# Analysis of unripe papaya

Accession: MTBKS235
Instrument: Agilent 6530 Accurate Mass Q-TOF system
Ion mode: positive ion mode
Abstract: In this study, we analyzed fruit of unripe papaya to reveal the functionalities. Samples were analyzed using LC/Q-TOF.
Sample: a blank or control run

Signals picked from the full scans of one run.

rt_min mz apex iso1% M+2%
17.77 124.962 1.4e3 - -
17.77 172.974 1.4e3 - -
17.77 126.967 1.2e3 - -
17.77 98.963 1.3e3 - -
17.79 130.966 1.3e3 - -
17.83 113.963 2.1e3 - -
17.86 157.966 1.6e3 - -
17.86 109.944 1.5e3 - -
17.88 99.926 1.5e3 - -
17.88 199.999 1.4e3 - -
17.89 131.931 1.3e3 - -
17.90 77.502 1.6e3 - -
17.90 88.932 1.4e3 - -
17.92 112.957 1.4e3 - -
17.92 130.967 1.2e3 - -
17.93 99.926 1.5e3 - -
17.95 182.978 1.8e3 - -
17.98 172.973 1.5e3 - -
18.01 182.979 1.6e3 - -
18.02 151.042 2.0e3 - -
18.03 131.930 1.5e3 - -
18.04 144.981 1.4e3 - -
18.07 182.980 1.6e3 - -
18.07 207.086 1.2e3 - -
18.10 186.960 1.2e3 - -
18.14 200.000 1.2e3 - -
18.14 172.972 1.4e3 - -
18.15 131.930 1.6e3 - -
18.16 99.927 1.4e3 - -
18.20 116.976 1.5e3 - -
18.21 77.502 1.4e3 - -
18.21 182.980 2.1e3 - -
18.24 142.963 1.4e3 - -
18.26 143.960 1.2e3 - -
18.27 131.929 1.4e3 - -
18.29 125.965 1.3e3 - -
18.31 182.977 2.2e3 - -
18.32 70.958 1.3e3 - -
18.33 99.926 1.4e3 - -
18.37 182.976 1.5e3 - -
